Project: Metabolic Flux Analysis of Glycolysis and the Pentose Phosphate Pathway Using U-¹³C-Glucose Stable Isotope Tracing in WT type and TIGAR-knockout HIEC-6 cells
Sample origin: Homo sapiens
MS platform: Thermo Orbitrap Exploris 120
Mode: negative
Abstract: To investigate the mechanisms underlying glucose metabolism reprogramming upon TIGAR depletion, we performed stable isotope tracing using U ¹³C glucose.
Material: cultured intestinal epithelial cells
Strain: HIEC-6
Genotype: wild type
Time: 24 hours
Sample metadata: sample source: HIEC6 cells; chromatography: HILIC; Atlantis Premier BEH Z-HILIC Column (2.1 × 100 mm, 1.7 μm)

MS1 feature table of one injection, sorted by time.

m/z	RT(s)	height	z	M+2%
166.051	55	4.5e5	-	-
114.949	55	3.1e5	-	-
141.017	56	1.1e6	-	-
142.087	56	2.1e5	1	-
138.056	56	2.0e5	-	-
160.935	56	1.4e6	-	-
168.989	56	8.3e5	-	-
151.059	56	3.6e5	-	-
135.895	56	4.8e5	-	-
122.061	57	7.1e5	1	-
267.992	57	1.3e6	1	4
117.929	57	1.2e6	-	-
249.981	57	6.6e5	1	-
345.126	57	2.7e5	-	-
192.067	58	3.3e5	-	-
122.061	58	7.3e5	1	-
114.934	58	5.2e5	-	-
119.947	58	2.7e5	-	-
118.927	58	3.1e5	-	-
114.934	58	5.5e5	-	-
159.939	58	5.2e5	-	-
138.056	58	5.1e5	-	-
73.029	58	3.0e5	-	-
132.900	58	2.1e5	-	-
160.936	59	1.2e6	-	-
168.989	59	7.8e5	-	-
158.082	59	4.9e5	-	-
146.966	60	4.0e5	-	-
160.935	60	1.4e6	-	-
117.929	60	1.1e6	-	-
142.925	60	3.4e5	-	-
161.914	60	2.4e5	-	-
118.927	60	2.9e5	-	-
158.082	61	6.7e5	1	-
136.892	61	1.3e6	-	-
159.939	61	6.0e5	-	-
142.925	62	3.3e5	-	-
99.926	62	2.6e5	-	-
163.840	62	8.6e5	-	-
190.859	62	3.0e5	-	-
160.936	62	1.4e6	-	-
135.895	62	5.2e5	-	-
167.834	62	2.9e5	-	-
192.856	62	2.0e5	-	-
165.837	63	8.5e5	-	-
146.966	63	2.7e5	-	-
159.939	63	5.8e5	-	-
144.866	63	3.4e5	-	-
146.863	63	2.5e5	-	-
375.031	63	1.5e6	1	5
234.976	63	1.0e6	-	-
411.008	63	3.8e5	-	-
457.034	63	3.7e5	1	-
391.005	63	3.3e5	1	-
114.949	63	3.2e5	-	-
142.925	63	3.1e5	-	-
118.927	63	3.0e5	-	-
161.914	63	2.6e5	-	-
136.892	63	1.5e6	-	-
160.936	63	1.3e6	-	-
258.008	64	2.8e5	-	-
136.892	64	1.6e6	-	-
101.061	65	1.0e6	-	-
168.989	65	9.9e5	-	-
150.056	65	5.0e5	-	-
438.026	65	4.7e5	1	-
73.029	65	3.7e5	-	-
194.906	65	2.0e6	-	-
136.892	65	1.8e6	-	-
729.087	65	1.1e6	1	-
452.974	65	1.0e6	1	-
160.936	65	8.9e5	-	-
765.159	65	2.6e5	1	-
216.854	65	1.8e6	-	-
268.044	65	8.3e5	-	-
492.967	65	6.9e5	1	-
560.108	65	3.1e5	-	-
389.122	66	1.7e6	1	3
264.981	66	7.2e5	-	-
205.048	66	5.6e5	1	-
581.086	66	3.9e5	1	-
433.086	66	3.2e5	-	-
132.900	66	3.0e5	-	-
595.177	66	2.0e5	-	-
158.939	66	2.0e6	-	-
355.045	66	7.9e5	-	-
135.895	66	7.2e5	1	-
283.992	66	4.5e5	1	-
300.005	66	4.5e5	1	-
474.956	66	3.5e5	-	-
280.997	66	3.1e5	-	-
214.859	66	2.5e5	-	-
405.096	66	2.3e5	1	-
201.071	66	2.2e5	-	-
575.078	66	2.0e5	-	-
559.104	66	7.7e5	-	-
411.104	66	5.4e5	1	-
265.069	66	3.3e5	-	-
299.007	66	2.2e5	-	-
322.984	67	6.3e5	-	-
